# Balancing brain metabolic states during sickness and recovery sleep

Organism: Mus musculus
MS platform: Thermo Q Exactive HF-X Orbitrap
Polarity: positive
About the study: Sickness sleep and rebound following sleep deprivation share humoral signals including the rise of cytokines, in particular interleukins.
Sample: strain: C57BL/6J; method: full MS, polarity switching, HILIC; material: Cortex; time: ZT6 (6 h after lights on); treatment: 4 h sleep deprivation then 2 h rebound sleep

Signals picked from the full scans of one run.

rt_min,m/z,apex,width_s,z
8.29,134.0811,2.3e6,10,-
8.29,86.0600,1.6e6,79,-
8.29,212.0996,1.1e6,13,-
8.29,187.0600,9.3e5,12,-
8.29,376.0163,3.6e5,7,-
8.29,156.0291,3.4e5,18,-
8.29,205.0706,3.2e5,10,-
8.31,290.1342,4.9e6,9,1
8.31,128.1069,4.6e6,42,-
8.31,132.1018,4.2e6,18,1
8.31,135.1015,3.1e6,8,-
8.31,176.9712,2.7e6,11,-
8.31,199.0212,9.6e5,7,-
8.31,298.0392,9.6e5,8,-
8.31,97.0284,9.2e5,15,-
8.31,223.0810,7.4e5,11,-
8.31,169.0494,7.2e5,12,-
8.31,240.1075,3.5e5,11,-
8.31,302.0705,3.3e5,13,-
8.33,212.0895,1.4e6,28,-
8.33,361.0567,1.0e6,9,1
8.33,168.0767,8.8e5,10,-
8.33,212.1026,6.3e5,15,-
8.33,233.1494,6.2e5,9,-
8.33,622.7871,6.2e5,10,2
8.33,85.0284,6.0e5,31,-
8.33,383.0387,5.6e5,7,-
8.33,198.9531,5.3e5,12,-
8.33,255.0164,4.1e5,9,-
8.33,382.1147,3.7e5,10,-
8.33,263.0022,3.5e5,11,-
8.33,378.0833,3.3e5,6,-
8.34,265.0849,3.0e6,9,1
8.34,480.1147,8.5e5,7,-
8.34,141.0181,7.6e5,11,-
8.34,484.1460,7.2e5,8,-
8.34,574.0937,6.6e5,7,-
8.34,163.0752,4.3e5,63,-
8.34,252.1437,4.0e5,9,-
8.34,309.0939,2.9e5,20,-
8.36,170.0923,5.5e6,28,1
8.36,118.1226,3.0e6,11,-
8.36,296.0972,1.8e6,9,1
8.36,148.0038,1.7e6,6,-
8.36,120.0545,1.5e6,4,-
8.36,212.0902,1.3e6,13,-
8.36,95.0127,1.1e6,11,-
8.36,360.1493,1.0e6,9,-
8.36,213.0948,9.0e5,41,-
8.36,212.1186,8.9e5,4,-
8.36,84.0443,8.5e5,12,-
8.36,120.0688,7.7e5,9,-
8.36,327.0076,6.5e5,212,-
8.36,166.0862,4.8e5,12,-
8.36,220.0813,4.7e5,9,-
8.36,304.0830,4.5e5,6,-
8.36,284.0794,4.3e5,10,-
8.36,301.9853,3.9e5,11,-
8.36,301.1076,3.5e5,8,-
8.38,124.0726,2.0e6,8,-
8.38,245.0799,1.9e6,10,-
8.38,203.1388,5.4e5,18,-
8.38,398.0328,5.2e5,4,-
8.38,124.0790,4.3e5,8,-
8.40,107.0653,5.4e6,9,-
8.40,78.0671,2.3e6,9,-
8.40,194.0659,1.6e6,12,-
8.40,773.0760,9.4e5,6,-
8.40,212.0712,8.1e5,21,-
8.40,495.1087,6.2e5,6,-
8.40,523.0471,6.0e5,6,-
8.40,304.1499,3.3e5,9,-
8.42,198.0971,3.7e6,20,-
8.42,212.1205,1.0e6,8,-
8.42,276.1914,8.2e5,8,-
8.42,810.1320,6.2e5,7,-
8.42,247.1283,6.1e5,7,-
8.42,129.0181,5.3e5,10,-
8.42,250.0905,5.2e5,8,-
8.42,552.0825,5.2e5,6,-
8.42,205.1181,5.2e5,6,-
8.42,214.1015,3.1e5,17,-
8.42,610.1832,3.1e5,25,-
8.42,106.0862,2.9e5,42,-
8.44,241.1292,3.6e6,9,1
8.44,258.0740,1.7e6,7,-
8.44,124.9996,1.2e6,3,-
8.44,150.0266,7.0e5,116,-
8.44,215.1640,5.9e5,228,-
8.44,351.1578,4.7e5,10,-
8.44,441.1547,3.1e5,4,-
8.48,442.1272,1.9e6,7,-
8.48,126.0139,1.6e6,13,-
8.48,174.0759,6.5e5,6,-
8.48,753.0907,6.0e5,8,-
8.48,751.5942,5.8e5,7,-
8.49,98.9839,1.9e6,6,-
8.49,688.5867,1.4e6,10,1
8.49,768.1200,1.1e6,11,-
8.51,877.1080,9.4e5,8,-
